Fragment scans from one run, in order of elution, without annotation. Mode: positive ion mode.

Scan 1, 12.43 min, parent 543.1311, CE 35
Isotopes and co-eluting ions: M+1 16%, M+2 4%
{"data": {"363.1454": 301,"381.2202": 9999}}

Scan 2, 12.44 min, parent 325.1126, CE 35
{"data": {"126.9814": 572,"144.9648": 953,"162.9064": 2925,"253.0208": 669,"259.0278": 1009,"268.1284": 9999,"269.1630": 2510,"271.0576": 2243,"289.0439": 5991,"307.0352": 752}}

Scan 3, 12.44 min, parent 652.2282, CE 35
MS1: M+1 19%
{"data": {"271.2064": 1278,"307.0950": 345,"310.0626": 2502,"324.9453": 9848,"342.9321": 1031,"468.8910": 311,"472.1150": 463,"487.1208": 507,"489.3526": 1431,"490.0825": 9999,"504.6891": 630,"519.0561": 390,"553.0493": 346}}

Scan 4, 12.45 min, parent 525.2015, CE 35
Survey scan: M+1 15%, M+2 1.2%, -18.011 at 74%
{"data": {"272.7846": 752,"363.0693": 9999,"444.2651": 1406}}

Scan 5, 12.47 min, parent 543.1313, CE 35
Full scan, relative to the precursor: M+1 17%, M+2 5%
{"data": {"381.0848": 9999}}

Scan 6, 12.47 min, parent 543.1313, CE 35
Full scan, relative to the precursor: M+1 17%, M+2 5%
{"data": {"381.0935": 9999,"382.1995": 1042}}

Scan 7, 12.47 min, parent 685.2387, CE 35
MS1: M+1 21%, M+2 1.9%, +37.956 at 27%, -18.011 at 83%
{"data": {"300.9551": 2369,"322.2065": 3576,"325.1923": 5297,"358.8093": 4052,"417.0540": 2602,"450.7106": 3811,"487.0976": 4260,"504.8077": 2617,"522.1790": 3344,"523.5859": 5283,"666.7343": 9999}}

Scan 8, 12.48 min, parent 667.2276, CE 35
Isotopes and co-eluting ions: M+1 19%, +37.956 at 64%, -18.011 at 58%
{"data": {"324.9723": 6777,"486.9702": 2571,"505.0876": 1482,"576.3214": 1622,"649.1299": 9999}}

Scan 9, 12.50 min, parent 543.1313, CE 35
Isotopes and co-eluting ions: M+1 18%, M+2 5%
{"data": {"381.2228": 9999}}

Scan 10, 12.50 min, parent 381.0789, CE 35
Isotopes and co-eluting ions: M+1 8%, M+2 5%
{"data": {"201.0437": 2861,"220.1850": 5439,"221.0340": 9999,"291.0403": 7660,"295.1353": 946,"311.0788": 950}}

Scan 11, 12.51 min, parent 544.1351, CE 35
{"data": {"381.1159": 9999,"382.2063": 836}}

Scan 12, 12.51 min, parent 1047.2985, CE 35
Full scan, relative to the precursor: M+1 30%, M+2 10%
{"data": {"437.1375": 9999,"691.9337": 5566}}

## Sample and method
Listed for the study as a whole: Petroselinum crispum, blank sample
MS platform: LTQ-FT (Thermo Fisher Scientific)
Sample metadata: organism: Petroselinum crispum; treatment: cultivation shelf grown, 34S labeled; cultivar: Paramount
Data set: LC-MS analysis of parsley
Repository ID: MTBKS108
